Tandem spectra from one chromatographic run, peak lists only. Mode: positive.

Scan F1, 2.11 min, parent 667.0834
[540.005,10]
[622.027,100]
[623.028,18]

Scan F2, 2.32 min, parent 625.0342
[393.969,4]
[477.988,5]
[540.005,14]
[558.016,4]
[622.028,100]
[623.031,37]

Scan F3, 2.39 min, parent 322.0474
[215.034,13]
[227.985,20]
[229.999,11]
[245.995,32]
[248.011,28]
[260.010,68]
[278.021,98]
[290.021,70]
[308.032,100]
[322.047,36]

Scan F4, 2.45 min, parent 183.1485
[97.968,100]
[98.960,16]
[100.105,9]
[100.930,15]
[113.963,25]
[116.972,31]
[126.968,10]
[131.970,14]
[137.096,9]
[154.909,10]

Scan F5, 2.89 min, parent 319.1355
[186.008,11]
[215.033,10]
[227.983,12]
[229.999,16]
[245.995,44]
[248.010,16]
[260.011,82]
[278.021,100]
[290.021,79]
[308.033,95]

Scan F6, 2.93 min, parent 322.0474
[215.034,15]
[227.984,25]
[230.001,15]
[245.995,34]
[248.010,23]
[260.010,86]
[278.021,89]
[290.021,74]
[308.032,100]
[322.047,38]

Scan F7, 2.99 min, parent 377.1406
[172.095,11]
[211.045,8]
[237.133,7]
[261.135,10]
[271.076,8]
[295.190,8]
[311.214,8]
[319.137,48]
[331.211,7]
[377.140,100]

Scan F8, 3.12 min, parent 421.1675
[180.987,4]
[202.108,3]
[305.157,8]
[306.159,3]
[331.209,8]
[339.198,3]
[363.162,55]
[364.164,13]
[376.225,4]
[421.167,100]

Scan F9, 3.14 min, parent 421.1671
[149.023,5]
[305.158,21]
[313.195,5]
[331.215,5]
[339.195,6]
[357.207,6]
[363.163,55]
[364.166,14]
[365.173,8]
[421.167,100]

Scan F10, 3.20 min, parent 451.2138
[172.102,2]
[185.160,2]
[268.806,2]
[331.170,2]
[342.236,2]
[359.251,2]
[393.209,28]
[394.211,8]
[432.219,2]
[451.214,100]

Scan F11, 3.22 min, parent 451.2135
[177.102,4]
[185.043,5]
[192.915,4]
[254.121,3]
[327.672,4]
[345.759,4]
[359.241,7]
[393.206,23]
[394.214,8]
[451.213,100]

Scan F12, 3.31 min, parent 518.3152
[153.072,90]
[167.076,80]
[214.918,84]
[216.061,90]
[223.098,81]
[225.002,84]
[231.054,100]
[278.082,95]
[281.167,80]
[306.202,84]

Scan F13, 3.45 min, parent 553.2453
[129.097,3]
[246.184,3]
[326.199,4]
[327.212,3]
[358.715,3]
[437.233,8]
[440.967,3]
[495.239,16]
[496.240,4]
[553.244,100]

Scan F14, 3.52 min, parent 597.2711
[107.065,5]
[129.101,5]
[201.126,4]
[317.193,4]
[407.198,5]
[476.901,4]
[539.270,20]
[540.265,7]
[549.183,4]
[597.271,100]

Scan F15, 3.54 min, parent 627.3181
[417.987,2]
[424.207,2]
[477.984,2]
[525.290,3]
[569.311,10]
[570.319,4]
[571.320,2]
[624.035,21]
[625.038,5]
[627.318,100]

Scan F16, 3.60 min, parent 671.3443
[159.114,7]
[427.715,6]
[444.212,6]
[582.013,6]
[593.054,6]
[602.026,8]
[613.343,9]
[622.036,8]
[623.025,10]
[671.344,100]

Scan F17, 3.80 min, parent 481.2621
[87.044,14]
[143.121,11]
[215.119,11]
[247.089,10]
[254.100,11]
[284.161,11]
[297.136,11]
[336.267,11]
[362.687,11]
[481.260,100]

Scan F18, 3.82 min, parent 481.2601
[97.107,11]
[120.065,11]
[130.087,15]
[151.150,11]
[155.115,10]
[186.109,13]
[313.199,13]
[329.070,11]
[448.239,12]
[481.261,100]

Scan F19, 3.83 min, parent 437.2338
[86.094,22]
[91.055,14]
[120.081,17]
[134.087,14]
[172.097,20]
[186.121,13]
[187.077,14]
[194.038,14]
[250.938,13]
[437.234,100]

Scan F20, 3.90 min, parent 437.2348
[86.098,17]
[157.079,13]
[186.113,14]
[208.117,14]
[242.120,13]
[278.059,13]
[295.193,19]
[299.918,16]
[329.193,16]
[437.232,100]

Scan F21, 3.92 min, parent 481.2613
[87.045,10]
[110.074,9]
[138.129,10]
[181.025,9]
[190.113,10]
[252.029,9]
[290.123,9]
[317.916,9]
[384.169,11]
[481.263,100]

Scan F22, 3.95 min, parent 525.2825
[102.052,14]
[127.055,12]
[185.162,12]
[186.109,16]
[227.068,12]
[235.129,11]
[239.118,19]
[425.141,13]
[492.255,12]
[525.286,100]

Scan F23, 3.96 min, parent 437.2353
[91.063,13]
[110.074,17]
[120.080,29]
[227.075,12]
[231.126,14]
[268.930,12]
[279.161,17]
[331.219,16]
[382.021,12]
[437.235,100]

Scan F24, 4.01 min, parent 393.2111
[149.023,100]
[153.028,51]
[289.747,31]
[289.979,31]
[307.134,41]
[309.150,57]
[311.164,77]
[347.184,33]
[363.986,32]
[385.088,46]

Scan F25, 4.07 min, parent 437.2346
[120.082,17]
[123.017,11]
[144.000,11]
[144.069,11]
[199.046,10]
[291.143,11]
[311.165,12]
[313.195,13]
[320.000,10]
[437.233,100]

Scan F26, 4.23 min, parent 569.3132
[114.092,13]
[172.100,20]
[191.103,13]
[239.146,13]
[277.047,17]
[312.158,14]
[314.141,14]
[334.160,14]
[382.876,13]
[569.315,100]

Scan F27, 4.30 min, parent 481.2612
[120.080,14]
[151.150,8]
[163.034,9]
[212.144,9]
[264.014,10]
[285.953,10]
[317.137,9]
[401.670,10]
[403.145,8]
[481.258,100]

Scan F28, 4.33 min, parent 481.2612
[110.073,11]
[191.015,11]
[228.108,14]
[239.038,10]
[272.115,16]
[286.104,10]
[313.211,13]
[359.242,11]
[479.176,10]
[481.261,100]

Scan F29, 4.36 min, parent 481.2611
[90.987,9]
[111.080,10]
[125.064,9]
[130.084,13]
[172.097,17]
[187.142,9]
[245.103,12]
[357.699,11]
[466.260,10]
[481.260,100]

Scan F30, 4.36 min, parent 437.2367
[171.096,12]
[176.077,14]
[189.967,10]
[192.116,12]
[210.823,12]
[214.921,11]
[240.090,11]
[286.121,10]
[319.012,10]
[437.234,100]

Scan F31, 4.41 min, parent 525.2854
[129.102,11]
[130.087,8]
[136.072,11]
[144.103,8]
[156.072,9]
[169.131,8]
[218.097,8]
[231.047,10]
[280.134,9]
[525.287,100]

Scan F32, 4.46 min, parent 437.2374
[99.058,10]
[109.051,10]
[136.935,9]
[185.086,12]
[227.104,8]
[252.126,9]
[273.957,8]
[290.855,10]
[331.213,9]
[437.233,100]

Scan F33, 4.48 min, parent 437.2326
[84.044,13]
[143.845,14]
[156.085,12]
[172.097,12]
[188.060,12]
[222.989,12]
[245.202,14]
[256.116,13]
[341.154,13]
[437.235,100]

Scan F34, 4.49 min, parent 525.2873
[110.068,9]
[112.114,8]
[148.978,7]
[152.085,8]
[191.051,7]
[307.121,8]
[313.205,9]
[437.206,7]
[475.712,7]
[525.286,100]

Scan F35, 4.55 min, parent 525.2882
[119.056,7]
[229.151,7]
[236.140,8]
[267.937,11]
[329.175,9]
[331.842,7]
[335.127,8]
[406.244,8]
[443.417,7]
[525.287,100]

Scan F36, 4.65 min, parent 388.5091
[115.958,30]
[149.023,100]
[159.953,15]
[188.889,16]
[206.053,15]
[229.925,17]
[265.033,15]
[276.986,18]
[280.857,15]
[287.133,16]

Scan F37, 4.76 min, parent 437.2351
[123.085,14]
[161.005,15]
[185.119,13]
[239.060,13]
[314.033,14]
[317.877,13]
[339.211,13]
[374.017,13]
[404.479,13]
[437.235,100]

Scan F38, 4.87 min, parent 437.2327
[140.091,12]
[172.095,16]
[193.134,11]
[279.931,12]
[344.208,12]
[361.280,11]
[399.287,11]
[413.989,11]
[435.217,13]
[437.234,100]

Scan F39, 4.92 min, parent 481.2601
[114.962,7]
[245.044,9]
[267.118,8]
[274.916,8]
[275.127,7]
[341.228,7]
[347.962,9]
[357.888,8]
[442.296,9]
[481.262,100]

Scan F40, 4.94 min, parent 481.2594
[100.077,6]
[129.102,11]
[130.975,7]
[164.084,6]
[208.064,6]
[224.100,6]
[226.101,6]
[245.037,6]
[389.796,6]
[481.260,100]

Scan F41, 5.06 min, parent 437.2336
[172.114,12]
[246.736,13]
[249.156,12]
[251.058,13]
[262.135,12]
[318.022,12]
[343.232,13]
[388.842,12]
[388.976,16]
[437.235,100]

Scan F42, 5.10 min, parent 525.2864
[85.965,8]
[158.078,8]
[201.135,8]
[204.075,8]
[238.934,8]
[265.065,11]
[366.227,7]
[378.973,7]
[408.094,8]
[525.288,100]

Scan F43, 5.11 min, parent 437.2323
[85.097,13]
[143.996,13]
[165.130,12]
[168.011,13]
[269.100,19]
[293.134,13]
[308.904,13]
[324.675,12]
[342.168,12]
[437.236,100]

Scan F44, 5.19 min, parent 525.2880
[87.042,6]
[110.072,5]
[158.083,8]
[181.023,5]
[196.076,7]
[235.116,8]
[293.025,7]
[295.192,8]
[425.125,6]
[525.287,100]

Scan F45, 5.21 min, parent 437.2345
[102.092,13]
[138.129,12]
[143.024,13]
[172.096,20]
[223.095,14]
[246.040,12]
[249.159,13]
[296.085,13]
[311.158,21]
[437.234,100]

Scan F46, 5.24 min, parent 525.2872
[147.082,7]
[172.096,8]
[310.902,8]
[314.214,8]
[327.097,8]
[341.242,11]
[356.715,8]
[398.025,8]
[402.690,8]
[525.286,100]

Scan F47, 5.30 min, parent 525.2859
[84.043,8]
[107.066,8]
[172.095,18]
[312.907,9]
[324.095,8]
[331.212,10]
[362.195,9]
[466.987,9]
[504.275,8]
[525.286,100]

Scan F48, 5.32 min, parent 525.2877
[131.054,12]
[167.118,11]
[238.894,11]
[312.158,11]
[364.841,11]
[369.900,12]
[384.071,12]
[398.009,12]
[441.120,12]
[525.286,100]

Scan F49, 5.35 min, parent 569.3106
[158.030,14]
[261.132,14]
[273.088,14]
[333.009,13]
[337.168,13]
[365.129,13]
[388.192,13]
[406.160,14]
[556.300,13]
[569.315,100]

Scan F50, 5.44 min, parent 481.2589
[172.094,19]
[173.089,8]
[184.166,9]
[260.987,8]
[321.089,9]
[336.963,8]
[363.884,8]
[406.974,7]
[439.270,8]
[481.260,100]

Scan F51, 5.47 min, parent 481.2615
[87.045,8]
[181.034,8]
[243.028,8]
[296.972,8]
[298.869,8]
[341.952,8]
[384.886,8]
[391.229,8]
[399.244,8]
[481.263,100]

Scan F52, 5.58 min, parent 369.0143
[94.084,64]
[100.971,63]
[102.055,64]
[109.101,75]
[169.025,64]
[172.097,63]
[275.041,64]
[276.192,67]
[297.987,67]
[313.198,100]

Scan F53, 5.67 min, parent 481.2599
[95.053,13]
[101.058,10]
[172.101,13]
[172.141,11]
[173.104,10]
[214.918,10]
[263.151,11]
[304.920,11]
[377.373,10]
[481.260,100]

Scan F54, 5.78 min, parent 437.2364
[109.024,9]
[200.082,7]
[208.130,7]
[240.053,7]
[243.096,7]
[311.165,11]
[338.878,8]
[362.134,8]
[407.287,7]
[437.235,100]

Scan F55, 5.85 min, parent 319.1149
[215.034,17]
[215.982,14]
[227.985,30]
[230.000,16]
[245.995,38]
[248.011,23]
[260.011,73]
[278.021,100]
[290.020,98]
[308.032,100]

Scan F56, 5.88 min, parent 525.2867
[105.035,9]
[211.070,10]
[231.290,9]
[331.190,8]
[341.244,11]
[460.818,8]
[475.145,8]
[481.047,8]
[523.256,10]
[525.285,100]

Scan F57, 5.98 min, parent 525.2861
[158.080,13]
[178.972,11]
[219.011,14]
[268.106,11]
[283.081,11]
[309.019,11]
[379.399,14]
[415.017,12]
[461.167,22]
[525.284,100]

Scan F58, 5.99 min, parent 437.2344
[88.049,9]
[97.968,10]
[148.985,8]
[170.157,8]
[182.030,8]
[201.011,8]
[212.096,16]
[219.173,9]
[256.921,8]
[437.236,100]

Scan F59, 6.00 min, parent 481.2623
[158.083,12]
[172.096,15]
[173.094,9]
[216.053,8]
[240.085,13]
[268.119,9]
[299.161,9]
[395.120,11]
[451.397,9]
[481.260,100]

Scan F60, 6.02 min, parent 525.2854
[134.078,10]
[172.095,14]
[301.140,15]
[317.157,14]
[318.874,11]
[353.382,10]
[364.833,10]
[439.078,11]
[521.453,11]
[525.286,100]

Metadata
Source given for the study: environmental samples
Mass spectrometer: maXis
Study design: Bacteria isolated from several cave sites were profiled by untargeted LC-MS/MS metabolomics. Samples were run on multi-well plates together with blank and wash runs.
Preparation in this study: C18 reversed-phase UHPLC on a Bruker maXis Impact, positive polarity LC-MS/MS.
Sample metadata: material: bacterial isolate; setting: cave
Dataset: Cave Bacteria Metabolic Profiling
Tags: Cave Bacteria
